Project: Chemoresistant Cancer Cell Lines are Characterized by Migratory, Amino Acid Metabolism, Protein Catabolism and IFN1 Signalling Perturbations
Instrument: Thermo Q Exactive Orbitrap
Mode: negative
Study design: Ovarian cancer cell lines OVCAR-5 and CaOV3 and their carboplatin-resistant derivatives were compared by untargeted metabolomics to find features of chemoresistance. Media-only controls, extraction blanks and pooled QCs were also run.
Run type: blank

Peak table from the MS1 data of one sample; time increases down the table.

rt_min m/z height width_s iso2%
3.23 411.692 1.8e5 12 -
3.25 213.838 2.3e5 33 -
3.25 139.897 1.9e5 5 -
3.25 408.630 1.8e5 7 -
3.25 139.007 1.8e5 35 -
3.27 284.267 7.8e5 22 -
3.27 296.780 2.5e5 7 -
3.27 332.680 2.4e5 6 -
3.27 96.939 1.9e5 11 -
3.27 154.087 1.8e5 15 -
3.27 184.968 1.8e5 6 -
3.27 136.855 1.4e5 10 -
3.28 279.232 3.2e5 18 -
3.28 481.596 2.2e5 11 -
3.28 232.809 2.0e5 10 -
3.28 92.067 1.7e5 38 -
3.30 241.817 1.6e5 15 -
3.30 115.076 1.5e5 5 -
3.30 206.046 1.4e5 8 -
3.31 205.852 2.8e5 10 -
3.31 226.799 2.1e5 7 -
3.33 310.714 2.1e5 18 -
3.33 101.060 1.8e5 14 -
3.33 321.757 1.7e5 9 -
3.34 228.204 3.6e5 25 -
3.34 188.939 2.5e5 27 -
3.34 503.557 1.9e5 14 -
3.34 131.090 1.7e5 6 -
3.36 477.628 2.7e5 33 -
3.36 317.762 1.9e5 7 -
3.36 320.720 1.7e5 6 -
3.36 549.225 1.7e5 5 -
3.36 173.045 1.2e5 9 -
3.37 232.724 2.6e5 21 -
3.37 250.036 1.9e5 31 -
3.37 480.623 1.7e5 13 -
3.37 134.848 1.6e5 5 -
3.39 115.040 2.1e5 56 -
3.40 213.186 5.6e5 13 -
3.40 241.217 5.3e5 19 -
3.40 255.160 2.4e5 10 -
3.40 206.163 1.4e5 8 -
3.42 322.759 2.7e5 45 -
3.42 269.248 2.5e5 25 -
3.43 203.853 2.5e5 16 -
3.43 118.901 1.6e5 9 -
3.43 132.878 1.5e5 13 -
3.45 132.864 4.2e5 12 -
3.45 577.531 2.1e5 8 -
3.45 396.658 1.7e5 14 -
3.45 116.930 1.6e5 5 -
3.46 205.159 9.0e5 22 -
3.46 117.019 1.8e5 5 -
3.46 317.729 1.8e5 5 -
3.46 239.128 1.7e5 11 -
3.48 374.731 5.0e5 25 -
3.48 481.595 2.2e5 15 -
3.48 163.882 2.0e5 63 -
3.48 288.156 1.7e5 21 -
3.49 221.154 2.2e5 12 -
3.49 320.762 1.9e5 23 -
3.51 216.860 2.7e5 12 -
3.51 236.105 2.2e5 12 -
3.51 136.855 1.4e5 10 -
3.52 203.869 6.0e5 95 -
3.52 185.154 5.4e5 11 -
3.52 131.090 1.4e5 7 -
3.52 122.967 1.2e5 6 -
3.54 225.149 2.1e5 43 -
3.54 483.627 2.0e5 15 -
3.54 87.008 1.4e5 10 -
3.55 123.897 2.5e5 64 -
3.55 320.721 2.2e5 5 -
3.55 493.596 2.0e5 7 -
3.57 214.786 2.1e5 14 -
3.57 187.134 1.8e5 6 -
3.58 235.170 2.0e5 30 -
3.58 290.013 1.9e5 14 -
3.58 188.903 1.9e5 14 -
3.60 376.729 2.9e5 16 -
3.60 672.456 2.9e5 89 -
3.60 215.836 2.7e5 79 -
3.60 503.558 2.5e5 11 -
3.60 212.823 2.4e5 33 -
3.60 483.594 2.3e5 35 -
3.60 154.087 2.1e5 7 -
3.60 577.531 2.0e5 4 -
3.60 173.045 1.3e5 8 -
3.61 307.725 3.0e5 27 -
3.61 124.905 1.7e5 35 -
3.61 184.968 1.6e5 11 -
3.63 296.728 2.2e5 14 -
3.64 292.800 2.8e5 42 -
3.66 475.630 3.7e5 66 -
3.66 670.458 2.9e5 51 -
3.66 396.657 2.5e5 5 -
3.66 327.689 1.8e5 18 -
3.67 406.661 2.8e5 68 -
3.69 232.824 2.2e5 27 -
3.69 121.029 2.0e5 29 -
3.69 157.116 2.0e5 7 -
3.69 390.665 1.5e5 16 -
3.70 114.932 2.4e5 9 -
3.70 310.714 2.2e5 31 -
3.70 105.932 2.1e5 20 -
3.70 188.939 1.8e5 8 -
3.70 121.931 1.6e5 9 -
3.72 656.489 2.4e5 9 -
3.72 292.732 1.8e5 7 -
3.72 101.061 1.3e5 7 -
3.72 115.040 1.1e5 4 -
3.75 474.662 2.1e5 15 -
3.75 499.561 1.9e5 16 -
3.78 232.739 3.6e5 9 -
3.78 549.226 1.7e5 8 -
3.81 212.845 2.2e5 9 -
3.83 294.799 3.9e5 47 -
3.83 481.595 2.2e5 10 -
3.83 320.721 2.1e5 18 -
3.83 138.926 2.0e5 20 -
3.83 503.557 1.8e5 4 -
3.83 121.931 1.8e5 5 -
3.84 177.092 5.2e5 9 -
3.84 390.666 1.9e5 7 -
3.84 483.626 1.8e5 9 -
3.86 498.587 2.5e5 10 -
3.86 203.854 2.4e5 18 -
3.86 119.951 2.4e5 54 -
3.86 121.029 2.2e5 4 -
3.86 298.189 1.5e5 10 -
3.87 165.040 4.3e5 7 -
3.87 201.113 2.2e5 7 -
3.87 139.917 1.6e5 6 -
3.90 114.056 2.4e5 33 -
3.90 634.345 2.3e5 34 -
3.90 92.067 1.8e5 24 -
3.90 124.905 1.6e5 18 -
3.92 139.897 1.5e5 17 -
3.93 559.564 5.0e5 91 -
3.93 173.118 3.4e5 10 -
3.93 213.838 2.7e5 31 -
3.93 299.763 2.1e5 10 -
3.93 288.156 1.6e5 9 -
3.95 211.097 2.3e5 7 -
3.95 96.939 2.1e5 25 -
3.95 154.087 1.2e5 6 -
3.96 136.855 1.3e5 13 -
3.99 741.499 3.2e5 45 -
3.99 367.729 1.7e5 9 -
3.99 307.725 1.7e5 10 -
3.99 188.939 1.6e5 18 -
4.01 206.047 1.8e5 15 -
4.02 372.733 2.7e5 80 -
4.02 226.799 2.7e5 69 -
4.04 171.102 5.1e5 23 -
4.04 332.680 2.2e5 13 -
4.04 479.659 1.9e5 5 -
4.04 221.861 1.5e5 9 -
4.05 167.057 3.0e5 42 -
4.05 214.786 1.9e5 20 -
4.05 139.007 1.4e5 7 -
4.07 672.456 3.1e5 7 -
4.07 414.590 2.5e5 33 -
4.07 319.760 2.4e5 14 -
4.07 121.029 1.8e5 13 -
4.07 292.010 1.6e5 15 -
4.08 538.444 3.3e5 5 -
4.08 477.628 2.8e5 25 -
4.10 587.201 2.4e5 9 -
4.10 188.903 2.2e5 8 -
4.10 163.076 2.1e5 7 -
4.10 309.172 1.4e5 6 -
4.11 218.858 2.7e5 20 -
4.11 114.932 2.2e5 8 -
4.13 376.729 2.6e5 45 -
4.13 232.824 1.9e5 35 -
4.14 221.082 1.2e5 9 -
4.16 132.864 4.0e5 13 -
4.16 198.954 2.0e5 48 -
4.16 281.248 1.7e5 17 -
4.16 117.019 1.5e5 9 -
4.16 116.928 1.5e5 9 -
4.17 317.729 2.1e5 42 -
4.17 741.425 2.0e5 6 -
4.17 212.826 1.2e5 10 -
4.19 365.731 2.7e5 76 -
4.19 232.719 2.6e5 17 -
4.19 234.716 1.8e5 9 -
4.19 134.846 1.5e5 9 -
4.19 223.834 1.5e5 8 -
4.19 114.886 1.2e5 11 -
4.20 139.007 1.8e5 12 -
4.22 129.092 3.6e5 8 -
4.22 480.622 1.9e5 19 -
4.22 656.488 1.9e5 16 -
4.22 406.661 1.8e5 11 -
4.23 205.795 2.0e5 9 -
4.23 132.884 1.3e5 5 -
4.25 292.733 2.3e5 12 -
4.25 159.102 1.7e5 10 -
